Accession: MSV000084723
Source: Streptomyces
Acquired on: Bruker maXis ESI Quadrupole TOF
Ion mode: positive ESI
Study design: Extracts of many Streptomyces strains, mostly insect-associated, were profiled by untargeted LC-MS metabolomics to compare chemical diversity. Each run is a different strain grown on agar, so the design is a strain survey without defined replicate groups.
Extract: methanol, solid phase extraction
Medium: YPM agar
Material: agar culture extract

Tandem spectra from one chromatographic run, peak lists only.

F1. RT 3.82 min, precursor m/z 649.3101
intense, >40%:
649.3095; 647.2949
faint, <10%:
645.2754; 631.3051; 629.2919

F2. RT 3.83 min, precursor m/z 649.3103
intense, >40%:
649.3100; 647.2944
faint, <10%:
645.2814

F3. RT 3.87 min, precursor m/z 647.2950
intense, >40%:
647.2942
faint, <10%:
645.2753; 629.2814

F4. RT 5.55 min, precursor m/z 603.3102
intense, >40%:
603.3082
moderate, 10-40%:
200.0916
faint, <10%:
492.2049; 201.1231; 405.2081; 421.2040; 221.0880; 283.1304

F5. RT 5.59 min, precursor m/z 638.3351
intense, >40%:
606.3087; 638.3364
moderate, 10-40%:
607.3130; 405.2110; 421.1754; 608.3181
faint, <10%:
239.0710; 255.0655; 424.2063; 406.1939; 437.1744; 324.1891; 505.2249; 257.0830; 456.1609

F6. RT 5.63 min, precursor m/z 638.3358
intense, >40%:
606.3096; 638.3348
moderate, 10-40%:
607.3128; 239.0709; 405.2100
faint, <10%:
421.1762; 255.0652; 237.0561; 608.3151; 406.2105; 403.1646; 424.2044; 505.2257; 324.1877

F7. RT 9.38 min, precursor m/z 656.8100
intense, >40%:
636.3035; 636.8055; 579.7626; 580.2641; 633.8121
moderate, 10-40%:
637.3058; 619.3124; 576.7577; 633.3119; 300.1914; 580.7632; 187.0727; 619.8163; 203.1408; 316.1883; 340.1486; 598.7630; 523.2228; 498.7263; 577.2610; 562.7889; 634.3100; 498.2310; 581.2629; 599.2971; 440.1842
faint, <10%:
523.7180; 620.3164; 185.1283; 318.1667; 599.7971; 533.2166; 440.6856; 488.2020; 300.1544; 610.3182

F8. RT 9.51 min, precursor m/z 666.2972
intense, >40%:
644.3017; 644.8030; 587.7598
moderate, 10-40%:
588.2617; 645.3032; 588.7618; 645.8055; 647.7808; 531.2172
faint, <10%:
610.7837; 611.2798; 610.2849; 585.2528; 611.7860; 544.2341; 506.7055; 509.2175; 660.2800; 647.2939; 507.2092; 340.1506; 531.7173; 662.7999; 646.3046; 662.3063; 534.7156; 225.1237; 586.7477; 584.7508; 643.2970; 648.7845; 589.2593; 663.7963; 664.2941; 300.1924; 545.2401

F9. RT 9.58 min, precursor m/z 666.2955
intense, >40%:
644.8021; 644.3008; 587.7597; 588.2614
moderate, 10-40%:
645.3039; 610.7836; 588.7600
faint, <10%:
531.2202; 544.2388; 585.2532; 645.8061; 584.7512; 340.1468; 506.7108; 647.7800; 610.2876; 531.7180; 457.1848; 611.2838; 554.2386; 643.7938; 495.6984; 589.2652; 611.7807; 641.7946; 300.1903; 509.7166; 227.0635; 586.7480; 247.1014; 225.1220; 507.2079; 646.3050; 664.2996; 648.2853; 662.7948

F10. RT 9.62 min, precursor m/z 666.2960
intense, >40%:
644.3012; 644.8023; 587.7589; 588.2597
moderate, 10-40%:
645.3035; 610.7808; 588.7611
faint, <10%:
647.7831; 645.8030; 643.2915; 611.2818; 646.3054; 340.1460; 586.7514; 507.2083; 506.7055; 589.2661; 544.2325; 531.2136; 585.2510; 203.1413; 300.1928; 587.2550; 554.2430; 610.2876; 663.7944; 645.3920; 611.7855; 531.7183; 552.2408; 666.2975; 584.7517; 648.2889; 532.2169; 549.2394; 225.1200

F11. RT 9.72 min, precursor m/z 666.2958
intense, >40%:
644.3022; 644.8022; 587.7580
moderate, 10-40%:
588.2607; 645.3030; 588.7628; 610.7795
faint, <10%:
347.1823; 645.8051; 531.7184; 507.2057; 611.2781; 506.7060; 340.1479; 660.2898; 203.1399; 531.2161; 584.7491; 586.7526; 647.7798; 643.2946; 544.2349; 300.1909; 585.2526; 663.8010; 611.7803; 646.7971; 666.2953; 554.2386; 646.3034; 662.7950; 552.2415; 589.2636; 648.2919; 644.3901

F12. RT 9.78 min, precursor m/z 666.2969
intense, >40%:
644.3011; 644.8028; 587.7593
moderate, 10-40%:
588.2621; 645.3040; 588.7620; 531.2178
faint, <10%:
610.7789; 643.2966; 645.8054; 203.1393; 300.1911; 586.7574; 611.2832; 544.2363; 506.7042; 584.7503; 660.2861; 611.7755; 661.2890; 588.3318; 661.8048; 554.2438; 340.1480; 552.2376; 660.7844; 509.7191; 641.7968; 469.2039; 612.7590; 603.7447; 633.3156; 641.2861; 507.2054; 225.1215; 554.7404

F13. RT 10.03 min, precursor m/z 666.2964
intense, >40%:
644.3015; 644.8019; 587.7596; 588.2611
moderate, 10-40%:
645.3040; 610.7784; 611.2788
faint, <10%:
645.8050; 588.7623; 531.2189; 587.2560; 300.1917; 666.3008; 643.3034; 586.7490; 589.2631; 203.1398; 506.7053; 633.3104; 225.1229; 531.7172; 643.7963; 590.7536; 660.2837; 552.2379; 530.2570; 611.7722; 661.7915; 509.7140; 633.8101; 495.6971; 544.2363; 585.2579; 644.9901; 661.2838; 340.1501

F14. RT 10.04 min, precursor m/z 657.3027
intense, >40%:
636.3055; 636.8066; 579.7617; 580.2631
moderate, 10-40%:
637.3065; 633.3090; 633.8096; 580.7670; 619.3116; 619.8140; 187.0733; 620.3138; 203.1400; 603.2548; 300.1908; 652.7954; 523.2228; 340.1469
faint, <10%:
599.7878; 657.2995; 440.1832; 426.1855; 653.7976; 300.1582; 598.7646; 602.2507; 523.7272; 602.7520; 316.1855; 562.7812; 185.1290; 498.7270; 637.8073; 653.2917; 599.2619; 301.1949

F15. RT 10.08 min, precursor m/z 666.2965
intense, >40%:
644.3026; 644.8032; 587.7595
moderate, 10-40%:
645.3032; 588.2610; 588.7625; 660.2841
faint, <10%:
645.8021; 610.7750; 660.7878; 589.2631; 643.2953; 666.2987; 646.3097; 300.1909; 633.3108; 203.1418; 531.2158; 611.2728; 661.2914; 647.2945; 641.7955; 469.1985; 586.7526; 643.7962

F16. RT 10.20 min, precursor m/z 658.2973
intense, >40%:
636.3054; 636.8058; 580.2638; 579.7623
moderate, 10-40%:
331.1878; 602.7488; 347.1827; 601.7554; 603.2498; 658.2947; 602.2603; 637.3057; 580.7640; 600.7520; 601.2501; 633.3126; 300.1926
faint, <10%:
203.1413; 215.0666; 633.8102; 348.1843; 332.1911; 545.2148; 546.2055; 301.1930; 603.7510; 544.2116; 604.2479; 581.2673; 637.8037; 558.2200; 576.7531; 584.7658

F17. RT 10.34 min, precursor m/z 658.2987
intense, >40%:
658.2990; 601.7557; 636.3060
moderate, 10-40%:
602.7509; 636.8056; 579.7634; 602.2585; 600.7487; 603.2512; 545.2139; 601.2503; 637.3079; 580.2628
faint, <10%:
603.7526; 545.7187; 567.2299; 599.2498; 546.2116; 580.7641; 637.8087; 520.2729; 544.2073; 619.3078; 409.1664; 441.1903; 225.1214; 300.1929; 203.1405; 653.7958; 655.7932; 510.7008; 599.7502; 567.7326; 565.7411; 598.7479; 558.2202

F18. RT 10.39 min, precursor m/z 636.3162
intense, >40%:
316.1869; 300.1922; 459.1281; 203.1409
moderate, 10-40%:
558.1968; 399.2590; 317.1916; 284.1600; 185.0941; 298.1753; 203.1044; 559.2007; 301.1939; 282.1824; 460.1312; 213.1241
faint, <10%:
587.2842; 415.2547; 169.0988; 185.1306; 521.2344; 268.1663; 477.1398; 464.7423; 429.1928; 429.6948; 530.2035; 372.6540; 576.2515; 158.9667; 431.1328; 579.7437; 186.0955; 197.1275; 449.1459; 478.7305

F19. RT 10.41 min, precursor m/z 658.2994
intense, >40%:
658.2996; 601.7562
moderate, 10-40%:
602.2590; 602.7568; 545.2159; 636.3043
faint, <10%:
579.7624; 545.7175; 636.8052; 601.2513; 603.2600; 600.7500; 546.2178; 580.2626; 544.2062; 598.7487; 599.2512; 637.3083; 520.2748; 203.1408; 599.7557; 580.7650; 544.7093; 567.2292; 603.7552; 655.7952; 655.2924; 566.2371; 440.1836; 509.6964; 542.7086; 542.2059; 558.2230; 546.2578; 518.2590; 523.2216

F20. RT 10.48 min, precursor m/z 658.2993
intense, >40%:
658.2976; 601.7557
moderate, 10-40%:
602.2582; 600.7488; 602.7544; 636.3043; 545.2152; 601.2501; 603.2559; 440.1847; 636.8052
faint, <10%:
579.7625; 546.2158; 580.2624; 545.7156; 544.7081; 544.2082; 203.1387; 520.2727; 603.7552; 599.2513; 440.6873; 601.3205; 637.3081; 546.7131; 530.2490; 580.7659; 565.2295; 655.7932; 567.7292; 510.6876; 640.7846; 409.1699; 542.2095; 597.7407; 637.8096

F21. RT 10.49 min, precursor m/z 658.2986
intense, >40%:
658.2977; 601.7551
moderate, 10-40%:
600.7496; 601.2516; 602.7558; 602.2585; 603.2568; 545.2152; 636.3036; 579.7639; 636.8054
faint, <10%:
203.1395; 545.7145; 440.1838; 546.2149; 603.7561; 544.2061; 300.1901; 580.2639; 598.7534; 440.6871; 597.7344; 520.2758; 558.2031; 602.3132; 604.2549; 508.6860; 544.7108; 546.7147; 655.7979; 567.7291; 558.7261; 654.7938; 542.7048; 421.2385; 632.3006

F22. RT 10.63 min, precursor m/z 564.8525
intense, >40%:
461.2731
moderate, 10-40%:
245.1863; 195.1145; 462.2751; 167.1202; 308.1973; 171.1150; 242.1498
faint, <10%:
439.2884; 397.2798; 562.3194; 348.1861; 498.3278; 440.2972; 200.9530; 456.2771; 168.1394; 314.2082; 246.1883; 540.7051; 428.7659; 438.2700; 551.3640; 479.7995; 343.2015; 309.2018

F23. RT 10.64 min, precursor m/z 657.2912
intense, >40%:
657.2906; 600.7487; 601.2508
moderate, 10-40%:
601.7523; 544.2082; 544.7091; 602.2557; 602.7524
faint, <10%:
603.2515; 440.1844; 636.3026; 636.8020; 597.7448; 518.2586; 654.7817; 565.2302; 545.2093; 440.6863; 545.7131; 203.1397; 598.2470; 546.7134; 300.1909; 652.7891; 603.7516; 435.2217; 541.1945; 558.7228; 652.2874; 405.1748; 558.1997; 546.2095; 565.7295; 598.7469; 348.1155; 596.2382

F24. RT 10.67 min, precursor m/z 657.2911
intense, >40%:
657.2917; 600.7498; 601.2515
moderate, 10-40%:
601.7545; 544.2073; 602.2554; 544.7098
faint, <10%:
602.7529; 545.2118; 597.7405; 598.2446; 545.7143; 546.2079; 541.7024; 518.2601; 508.6909; 654.7855; 565.2329; 654.2853; 565.7344; 405.1718; 636.3030; 300.1915; 603.2526; 459.1266; 599.7385; 592.2475; 541.2009; 652.7861; 440.1868; 599.2474; 203.1410

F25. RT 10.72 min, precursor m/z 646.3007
intense, >40%:
440.1846; 440.6859
moderate, 10-40%:
335.1251; 632.3027; 435.2209; 322.1373; 646.3008; 203.1398; 300.1921; 589.7581; 632.8050; 459.1285; 583.7769; 590.2601; 314.1714; 183.0779; 597.7733; 336.1525; 441.1870; 201.0879
faint, <10%:
584.2797; 296.1607; 575.7610; 633.3086; 336.1285; 558.1982; 598.2753; 590.7618; 576.2625; 426.1864; 399.2589; 282.1445; 282.1803; 584.7812; 541.2314; 597.2698

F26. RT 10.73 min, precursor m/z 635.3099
intense, >40%:
300.1918; 459.1291; 203.1402; 558.1976
moderate, 10-40%:
314.1707; 429.1935; 282.1447; 183.0778; 460.1314; 429.6958; 301.1945; 559.1996; 296.1608; 413.2383; 379.6594
faint, <10%:
399.2594; 585.7758; 282.1810; 169.0989; 477.1399; 586.2766; 529.2326; 372.6521; 187.1084; 315.1733; 537.2476; 430.1957; 576.2083; 211.1090; 283.1479; 300.1552; 268.1660; 380.6656; 461.1376; 586.7784; 204.1425

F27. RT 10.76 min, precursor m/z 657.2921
intense, >40%:
657.2916; 600.7496; 601.2512
moderate, 10-40%:
544.2073; 601.7516; 544.7090
faint, <10%:
597.7402; 598.2424; 602.2538; 545.2106; 654.7842; 541.1990; 654.2825; 518.2580; 565.2292; 598.7426; 602.7533; 565.7321; 541.7007; 508.6887; 545.7108; 405.1727

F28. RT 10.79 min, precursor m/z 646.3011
intense, >40%:
440.1841; 440.6857
moderate, 10-40%:
435.2202; 646.3002; 632.3027; 322.1366; 459.1290; 203.1399; 632.8049; 589.7581; 583.7759; 300.1917; 336.1521; 314.1703; 441.1864; 590.2594; 598.2757; 597.7739; 558.1970
faint, <10%:
584.2761; 633.3040; 575.7598; 183.0779; 296.1594; 399.2595; 201.0878; 426.1869; 489.7182; 576.2626; 540.2236; 643.2914; 643.7956; 301.1949; 590.7622; 282.1448; 447.1732

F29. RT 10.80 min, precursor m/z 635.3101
intense, >40%:
300.1918; 459.1295; 203.1400; 558.1976; 314.1707
moderate, 10-40%:
429.1932; 183.0779; 282.1451; 559.2005; 296.1608; 301.1955; 460.1322; 379.6591; 413.2402; 429.6953; 585.7731; 399.2603
faint, <10%:
372.6516; 169.0991; 201.0884; 282.1812; 586.2780; 621.3095; 477.1394; 204.1428; 586.7803; 301.1406; 576.2101; 415.1956; 187.1088; 571.7744; 211.1085; 529.7368; 315.1736; 268.1667; 380.1605

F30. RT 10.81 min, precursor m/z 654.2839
intense, >40%:
600.7488; 601.2505
moderate, 10-40%:
601.7513; 544.2070; 597.7411; 544.7080; 598.2426
faint, <10%:
602.7479; 602.2543; 545.2102; 541.1996; 651.7889; 654.2819; 651.2897; 518.2585; 565.2313; 203.1402; 508.6887; 565.7303; 594.7474; 300.1915; 440.1861; 598.7431; 652.2872; 541.7007; 650.7941; 562.2228; 599.7412; 545.7126; 505.6793; 603.2479; 509.1911; 459.1305; 595.7454; 588.7322

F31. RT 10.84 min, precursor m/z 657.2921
intense, >40%:
657.2918; 600.7497
moderate, 10-40%:
601.2511; 544.2074; 601.7528; 602.7483; 544.7094
faint, <10%:
603.2490; 602.2539; 597.7415; 565.2294; 598.2420; 603.7495; 545.2101; 508.6898; 565.7316; 546.2062; 541.7001; 518.2569; 654.7838; 558.2233; 440.1850; 546.7081; 300.1924; 405.1734; 567.2267

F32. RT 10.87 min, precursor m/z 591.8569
intense, >40%:
591.8563
moderate, 10-40%:
575.8438; 576.3455
faint, <10%:
576.8467; 582.8527; 588.8461; 572.8345; 573.3360; 573.8329; 589.3481; 577.3463; 541.8648; 458.7960; 583.3528; 589.8474

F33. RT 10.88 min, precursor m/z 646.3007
intense, >40%:
440.1845; 440.6857; 593.7588; 547.2313
moderate, 10-40%:
203.1398; 594.2609; 547.7341; 435.2208; 300.1919; 632.3033; 459.1297; 322.1382; 646.2957; 632.8040; 185.1304; 537.2175; 590.2588; 597.7747; 643.7961; 583.7769; 435.1930; 589.7559; 587.2552; 594.7558; 586.7516; 643.2914; 592.2592; 588.7498; 634.3002; 591.7531; 575.7630; 426.1880; 449.1906
faint, <10%:
314.1722; 326.1327; 558.1979

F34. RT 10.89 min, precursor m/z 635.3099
intense, >40%:
300.1917; 203.1406; 459.1300
moderate, 10-40%:
558.1982; 460.1324; 185.1294; 429.1941; 314.1708; 183.0773; 301.1943; 187.1091
faint, <10%:
296.1620; 399.2589; 197.1297; 282.1812; 477.1381; 282.1438; 586.2787; 413.2386; 440.1845; 268.1654; 429.6961; 559.1999; 516.2585; 516.7617; 169.0984; 473.7138; 625.8120; 204.1442; 531.2287; 371.2287; 379.6599; 580.7656; 523.9059; 536.2416; 318.1653

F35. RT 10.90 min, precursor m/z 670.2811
intense, >40%:
613.7380; 670.2789; 614.2400
moderate, 10-40%:
557.1954; 569.2147; 614.7402; 557.6982; 569.7150
faint, <10%:
615.2429; 570.2148; 667.7883; 247.1025; 225.1220; 667.2825; 616.7589; 512.6716; 666.2962; 520.2128; 665.7939; 666.7982; 513.1761; 558.1986; 610.7460; 548.2333; 604.7411; 611.7437; 657.2616; 668.2896; 435.1489; 566.2068; 661.2910; 611.2410; 578.7231; 522.2472; 521.6721; 612.2375

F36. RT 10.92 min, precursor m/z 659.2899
intense, >40%:
659.2892; 602.7475
moderate, 10-40%:
603.2482; 657.2917; 600.7496; 601.2507; 546.2049; 603.7499
faint, <10%:
558.2234; 544.2073; 601.7535; 567.2269; 544.7072; 558.7242; 546.7068; 225.1223; 602.2562; 604.2521; 522.2517; 545.2090; 567.7297; 510.6845; 547.2094; 501.6809; 600.2411; 599.7397; 203.1410; 559.2269; 604.7521; 565.2313; 409.1679; 511.1887; 300.1916; 555.2131; 518.2563; 605.2566

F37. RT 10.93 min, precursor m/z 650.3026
intense, >40%:
650.3020; 593.7599
moderate, 10-40%:
594.2612; 537.2177; 594.7622
faint, <10%:
537.7191; 440.1846; 547.2328; 648.2978; 440.6865; 595.2628; 591.2531; 590.7512; 203.1397; 547.7339; 648.7985; 504.2778; 538.2186; 647.7944; 300.1915; 647.2933; 391.1945; 501.6993; 591.7556; 548.2346; 534.2089; 592.2561; 558.2401

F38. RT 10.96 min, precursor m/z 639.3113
intense, >40%:
300.1921; 203.1402; 440.1854; 625.3116
moderate, 10-40%:
639.3106; 459.1295; 625.8143; 583.2696; 582.7689; 576.7869; 590.7852; 440.6864; 187.1087; 301.1947; 169.0986; 558.1979; 568.7711; 421.2411; 399.2603; 591.2867; 569.2744; 169.1358; 185.1302; 429.1945; 322.1740; 637.3066; 308.1563; 559.1992
faint, <10%:
577.2882; 460.1335; 197.1298; 268.1654; 626.3180; 475.7228; 204.1431; 489.7177

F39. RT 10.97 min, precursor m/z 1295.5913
intense, >40%:
1295.5922; 1291.5980; 1292.6002
moderate, 10-40%:
1293.6035
faint, <10%:
1182.5098; 1183.5105; 1178.5115; 1093.4611; 1277.6222; 796.3282; 1094.4636; 1179.5168; 1278.6185; 1180.5265; 300.1940; 797.3316; 656.2802; 1279.6274

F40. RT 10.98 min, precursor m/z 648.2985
intense, >40%:
593.7602; 594.2612
moderate, 10-40%:
537.2178; 440.1844; 648.2979; 547.2323; 594.7626; 547.7341; 537.7200; 440.6855; 203.1402
faint, <10%:
590.7536; 591.7557; 300.1913; 185.1298; 582.7521; 548.2328; 504.2776; 592.2561; 538.2205; 591.2532; 391.1947; 595.2628; 459.1284; 634.2984; 435.1918; 441.1876; 322.1729; 449.1893; 326.1313; 225.1217; 534.2101; 501.6995; 583.2514; 588.7487; 439.2156
